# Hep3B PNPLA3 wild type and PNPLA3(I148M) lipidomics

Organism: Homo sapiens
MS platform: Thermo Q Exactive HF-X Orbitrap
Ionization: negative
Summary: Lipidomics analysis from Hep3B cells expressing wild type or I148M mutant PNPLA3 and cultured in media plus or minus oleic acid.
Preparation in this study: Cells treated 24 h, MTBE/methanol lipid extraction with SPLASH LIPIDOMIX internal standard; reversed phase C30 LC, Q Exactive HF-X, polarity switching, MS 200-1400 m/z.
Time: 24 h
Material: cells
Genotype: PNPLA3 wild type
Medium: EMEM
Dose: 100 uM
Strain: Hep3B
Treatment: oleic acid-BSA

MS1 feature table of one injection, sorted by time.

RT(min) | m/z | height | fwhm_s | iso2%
9.46 | 1241.737 | 4.8e4 | 9 | -
9.48 | 771.567 | 2.1e5 | 11 | -
9.48 | 754.504 | 7.4e4 | 6 | -
9.48 | 401.082 | 4.4e4 | 41 | -
9.48 | 798.597 | 4.0e4 | 10 | -
9.49 | 742.548 | 1.4e5 | 11 | -
9.49 | 689.495 | 9.6e4 | 16 | -
9.49 | 952.475 | 5.9e4 | 13 | -
9.49 | 866.517 | 5.8e4 | 12 | -
9.51 | 924.576 | 6.7e4 | 15 | -
9.51 | 297.059 | 4.8e4 | 14 | -
9.51 | 830.594 | 4.1e4 | 14 | -
9.51 | 630.449 | 3.6e4 | 7 | -
9.52 | 660.461 | 2.8e5 | 16 | -
9.52 | 816.501 | 2.5e5 | 19 | -
9.52 | 884.488 | 8.8e4 | 18 | -
9.52 | 1043.508 | 7.1e4 | 5 | -
9.52 | 540.463 | 4.1e4 | 7 | -
9.54 | 688.492 | 2.5e5 | 20 | -
9.54 | 975.521 | 1.7e5 | 7 | -
9.54 | 369.337 | 6.2e4 | 7 | -
9.54 | 694.502 | 5.0e4 | 16 | -
9.54 | 842.632 | 4.8e4 | 5 | -
9.54 | 271.228 | 4.7e4 | 24 | -
9.55 | 680.466 | 1.9e5 | 7 | -
9.55 | 204.940 | 3.7e4 | 11 | -
9.55 | 204.970 | 3.6e4 | 10 | -
9.57 | 608.451 | 8.0e4 | 6 | -
9.57 | 228.994 | 5.2e4 | 6 | -
9.57 | 820.569 | 3.9e4 | 5 | -
9.58 | 828.480 | 1.8e5 | 11 | -
9.58 | 890.450 | 3.8e4 | 9 | -
9.60 | 706.466 | 2.3e5 | 8 | -
9.60 | 805.533 | 7.4e4 | 6 | -
9.60 | 295.227 | 3.7e4 | 27 | -
9.62 | 721.550 | 2.3e5 | 12 | -
9.62 | 896.468 | 1.2e5 | 5 | -
9.62 | 666.492 | 4.7e4 | 7 | -
9.63 | 564.403 | 1.9e5 | 8 | -
9.63 | 869.519 | 9.3e4 | 5 | -
9.63 | 744.519 | 7.6e4 | 12 | -
9.63 | 227.092 | 4.3e4 | 14 | -
9.65 | 874.484 | 4.5e4 | 5 | -
9.66 | 874.560 | 3.1e5 | 14 | -
9.66 | 796.521 | 4.4e4 | 5 | -
9.66 | 743.634 | 3.7e4 | 22 | -
9.67 | 652.456 | 5.7e4 | 9 | -
9.67 | 356.144 | 4.6e4 | 20 | -
9.67 | 911.507 | 4.2e4 | 5 | -
9.67 | 737.580 | 3.8e4 | 6 | -
9.69 | 951.235 | 1.9e5 | 5 | 87
9.69 | 1019.222 | 1.2e5 | 6 | 81
9.71 | 842.517 | 2.3e5 | 25 | -
9.71 | 875.563 | 2.1e5 | 10 | -
9.71 | 922.484 | 1.3e5 | 5 | -
9.71 | 207.088 | 8.2e4 | 33 | -
9.71 | 223.028 | 6.2e4 | 5 | -
9.71 | 595.325 | 6.2e4 | 24 | -
9.71 | 312.172 | 3.6e4 | 5 | -
9.72 | 854.495 | 2.2e5 | 10 | -
9.72 | 910.504 | 7.9e4 | 9 | -
9.72 | 242.176 | 5.2e4 | 13 | -
9.74 | 214.134 | 1.5e5 | 130 | -
9.74 | 770.536 | 5.9e4 | 5 | -
9.74 | 916.469 | 5.7e4 | 7 | -
9.74 | 825.593 | 5.4e4 | 7 | -
9.75 | 993.492 | 1.9e5 | 5 | -
9.75 | 780.519 | 1.3e5 | 6 | -
9.75 | 1038.659 | 8.6e4 | 7 | -
9.75 | 775.617 | 5.9e4 | 14 | -
9.76 | 573.416 | 1.2e5 | 9 | -
9.76 | 734.492 | 1.2e5 | 6 | -
9.76 | 1061.479 | 9.4e4 | 4 | -
9.76 | 540.388 | 8.9e4 | 4 | -
9.76 | 681.615 | 7.4e4 | 13 | -
9.76 | 224.880 | 5.3e4 | 23 | -
9.78 | 1339.733 | 2.2e5 | 8 | 37
9.78 | 1225.742 | 1.7e5 | 8 | -
9.78 | 214.441 | 1.5e5 | 9 | -
9.78 | 280.983 | 7.4e4 | 11 | -
9.78 | 297.243 | 5.7e4 | 13 | -
9.78 | 893.535 | 5.1e4 | 13 | -
9.78 | 300.920 | 4.2e4 | 13 | -
9.80 | 820.515 | 3.4e5 | 10 | -
9.80 | 693.471 | 1.8e5 | 6 | -
9.80 | 777.538 | 1.8e5 | 14 | -
9.80 | 900.576 | 1.4e5 | 7 | -
9.80 | 765.576 | 1.0e5 | 7 | -
9.80 | 804.480 | 9.6e4 | 4 | -
9.80 | 827.554 | 9.1e4 | 16 | -
9.81 | 248.953 | 8.1e4 | 6 | -
9.81 | 798.604 | 5.7e4 | 11 | -
9.82 | 220.877 | 9.9e4 | 6 | -
9.82 | 344.979 | 9.5e4 | 14 | -
9.84 | 714.507 | 1.9e5 | 25 | -
9.84 | 829.592 | 9.9e4 | 24 | -
9.84 | 210.883 | 8.0e4 | 15 | -
9.85 | 764.523 | 1.5e5 | 9 | -
9.85 | 727.600 | 1.4e5 | 18 | -
9.85 | 236.105 | 9.2e4 | 20 | -
